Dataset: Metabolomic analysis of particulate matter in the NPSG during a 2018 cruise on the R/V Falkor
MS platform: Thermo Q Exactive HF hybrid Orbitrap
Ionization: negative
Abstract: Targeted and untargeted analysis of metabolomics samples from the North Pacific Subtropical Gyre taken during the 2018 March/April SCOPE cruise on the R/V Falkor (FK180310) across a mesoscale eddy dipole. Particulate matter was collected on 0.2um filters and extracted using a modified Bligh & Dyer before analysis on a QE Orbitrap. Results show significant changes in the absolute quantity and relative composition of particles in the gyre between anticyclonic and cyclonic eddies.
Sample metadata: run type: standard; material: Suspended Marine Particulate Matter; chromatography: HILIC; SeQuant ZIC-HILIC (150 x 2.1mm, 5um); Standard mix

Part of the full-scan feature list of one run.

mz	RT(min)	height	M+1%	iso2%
78.918	6.32	1.3e5	-	-
214.832	6.32	1.2e5	-	-
97.065	6.33	1.9e5	-	-
61.009	6.33	1.6e5	-	-
271.119	6.33	1.2e5	-	-
348.869	6.33	1.1e5	-	-
225.089	6.33	1.1e5	-	-
185.154	6.33	1.0e5	-	-
140.985	6.33	1.0e5	-	-
335.171	6.35	1.1e5	-	-
315.145	6.35	8.0e4	-	-
129.055	6.38	2.7e5	-	-
231.087	6.40	1.9e5	-	-
210.078	6.40	1.4e5	-	-
216.089	6.40	1.2e5	-	-
155.070	6.40	1.1e5	-	-
138.030	6.40	1.0e5	-	-
391.197	6.40	7.8e4	-	-
60.957	6.41	2.9e5	-	-
165.019	6.41	1.4e5	-	-
141.965	6.41	1.1e5	-	-
213.073	6.41	1.1e5	-	-
117.091	6.41	1.0e5	-	-
161.081	6.43	3.7e5	-	-
108.056	6.43	1.4e5	-	-
125.035	6.43	1.3e5	-	-
247.119	6.43	1.1e5	-	-
328.906	6.44	1.1e5	-	-
241.108	6.44	1.0e5	-	-
101.023	6.46	8.2e4	-	-
99.019	6.47	1.7e5	-	-
163.062	6.49	2.7e5	-	-
135.066	6.49	1.1e5	-	-
174.078	6.49	8.2e4	-	-
157.051	6.50	3.1e5	-	-
154.946	6.50	1.6e5	-	-
71.013	6.50	1.1e5	-	-
305.125	6.50	6.5e4	-	-
348.870	6.52	1.4e5	-	-
115.039	6.52	1.1e5	-	-
